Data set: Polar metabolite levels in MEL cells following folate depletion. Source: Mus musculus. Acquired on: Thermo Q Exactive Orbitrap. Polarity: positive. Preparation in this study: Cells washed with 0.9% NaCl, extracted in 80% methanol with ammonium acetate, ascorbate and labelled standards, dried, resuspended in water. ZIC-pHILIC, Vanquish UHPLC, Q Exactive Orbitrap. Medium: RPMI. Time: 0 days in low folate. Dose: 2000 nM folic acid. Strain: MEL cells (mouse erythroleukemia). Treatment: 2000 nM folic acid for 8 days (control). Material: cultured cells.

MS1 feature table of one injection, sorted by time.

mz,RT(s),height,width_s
636.422,107,6.0e5,17
372.065,107,5.0e5,8
437.312,107,4.8e5,9
648.422,107,4.3e5,11
378.357,107,3.3e5,17
700.525,107,2.9e5,6
454.373,107,2.6e5,10
350.305,107,2.5e5,13
524.334,107,2.5e5,6
532.303,107,2.2e5,9
406.294,107,2.2e5,4
360.207,107,2.1e5,11
315.122,107,2.0e5,11
308.279,107,1.7e5,6
365.345,107,1.6e5,9
338.289,107,1.6e5,6
412.326,107,1.6e5,4
459.291,107,1.5e5,9
382.315,107,1.0e5,13
384.310,107,7.7e4,16
372.347,107,6.4e4,11
378.825,107,6.0e4,6
324.289,107,5.8e4,9
397.334,107,5.8e4,9
601.334,109,7.5e5,16
304.175,109,6.9e5,11
388.245,109,5.8e5,10
280.263,109,4.1e5,10
666.433,109,3.7e5,16
366.321,109,3.6e5,13
332.148,109,3.6e5,10
389.214,109,3.1e5,9
114.111,109,2.8e5,89
548.333,109,2.7e5,6
442.337,109,2.6e5,6
410.347,109,2.5e5,11
506.287,109,2.5e5,11
460.269,109,2.5e5,21
305.268,109,2.3e5,7
377.213,109,2.3e5,10
294.263,109,2.3e5,3
376.060,109,2.2e5,4
370.331,109,2.0e5,9
386.326,109,2.0e5,9
426.342,109,1.9e5,7
368.315,109,1.8e5,14
415.245,109,1.7e5,10
378.238,109,1.7e5,4
366.300,109,1.6e5,10
425.302,109,1.6e5,4
402.224,109,5.0e5,7
500.377,109,7.2e4,13
462.305,109,6.1e4,11
342.299,109,5.8e4,9
416.300,109,5.6e4,11
327.007,110,8.1e5,11
82.955,110,8.1e5,11
356.351,110,6.8e5,20
79.840,110,5.2e5,6
87.175,110,4.9e5,9
570.354,110,4.8e5,17
357.166,110,4.8e5,9
374.062,110,4.8e5,9
524.298,110,4.7e5,16
790.620,110,4.4e5,29
81.170,110,4.2e5,7
350.326,110,4.2e5,17
341.316,110,4.2e5,6
335.278,110,4.0e5,4
902.573,110,3.9e5,7
526.377,110,3.9e5,14
810.525,110,3.6e5,9
363.310,110,3.2e5,17
172.133,110,3.2e5,9
149.060,110,3.2e5,16
358.294,110,3.0e5,10
316.320,110,2.9e5,20
415.389,110,2.9e5,11
288.253,110,2.7e5,11
499.286,110,2.6e5,11
536.370,110,2.6e5,10
490.375,110,2.5e5,17
547.358,110,2.4e5,13
428.275,110,2.4e5,3
400.305,110,2.3e5,6
410.374,110,2.2e5,7
731.605,110,2.2e5,7
332.279,110,2.1e5,13
370.294,110,2.1e5,11
531.290,110,2.0e5,13
334.310,110,1.9e5,13
349.294,110,1.9e5,10
511.358,110,1.8e5,17
321.143,110,1.8e5,4
388.269,110,1.7e5,7
328.247,110,1.7e5,4
467.300,110,1.6e5,3
462.269,110,1.6e5,4
381.340,110,2.9e5,16
283.151,110,1.9e5,10
322.294,110,8.1e4,13
414.284,110,7.9e4,9
297.058,110,6.1e4,6
297.242,110,5.6e4,9
290.141,112,7.4e5,7
585.270,112,7.4e5,16
568.339,112,7.1e5,13
581.307,112,7.1e5,13
599.318,112,6.4e5,16
550.386,112,6.3e5,13
84.619,112,6.2e5,34
522.319,112,5.0e5,11
356.242,112,4.6e5,7
256.180,112,4.6e5,8
343.331,112,3.8e5,14
508.303,112,3.7e5,16
511.395,112,3.5e5,14
481.311,112,3.0e5,13
506.359,112,2.9e5,9
428.282,112,2.9e5,10
256.227,112,2.6e5,6
378.322,112,2.4e5,10
436.253,112,2.3e5,7
330.227,112,2.3e5,9
314.268,112,2.3e5,6
331.001,112,2.2e5,11
347.203,112,2.1e5,4
378.211,112,2.0e5,3
315.177,112,1.9e5,7
357.235,112,1.6e5,13
319.283,112,1.6e5,14
372.274,112,1.5e5,10
450.269,112,9.7e4,4
382.295,112,8.1e4,13
398.289,112,7.4e4,14
386.253,112,7.3e4,9
377.315,112,6.6e4,10
324.274,112,6.3e4,10
312.253,112,6.2e4,14
448.254,112,6.0e4,11
430.279,112,5.7e4,10
498.282,113,7.9e5,13
583.323,113,7.5e5,19
510.355,113,6.2e5,16
438.297,113,5.4e5,14
546.354,113,5.3e5,17
163.075,113,5.1e5,14
352.305,113,5.0e5,14
183.078,113,4.8e5,6
246.152,113,4.6e5,7
296.258,113,4.2e5,16
330.263,113,3.2e5,11
384.295,113,3.0e5,10
502.292,113,2.8e5,9
390.248,113,2.7e5,14
480.271,113,2.6e5,10
284.185,113,2.4e5,7
481.347,113,2.3e5,13
402.321,113,2.1e5,4
464.312,113,2.1e5,14
345.187,113,1.9e5,4
402.247,113,1.8e5,10
434.338,113,1.8e5,7
342.227,113,1.7e5,4
418.279,113,1.7e5,7
294.242,113,1.7e5,16
432.259,113,1.6e5,3
388.232,113,1.5e5,6
446.274,113,1.5e5,9
376.305,113,2.5e5,11
404.263,113,2.4e5,13
397.270,113,2.4e5,13
314.232,113,1.4e5,9
538.386,113,9.9e4,21
374.217,113,9.8e4,14
364.196,113,8.0e4,11
404.227,113,7.2e4,14
354.285,113,6.8e4,16
307.247,113,6.5e4,7
357.310,113,6.5e4,11
324.237,113,6.5e4,7
295.226,113,5.9e4,10
316.247,113,5.9e4,10
358.258,113,5.8e4,6
191.164,114,5.8e5,6
508.339,114,4.9e5,17
346.222,114,4.6e5,13
259.237,114,4.6e5,20
348.201,114,4.2e5,13
362.217,114,4.0e5,13
232.136,114,3.5e5,9
309.226,114,3.5e5,8
329.279,114,3.5e5,10
237.196,114,3.4e5,52
302.195,114,3.2e5,7
239.127,114,3.2e5,7
324.216,114,2.8e5,11
266.196,114,2.6e5,6
372.237,114,2.6e5,14
464.284,114,2.5e5,14
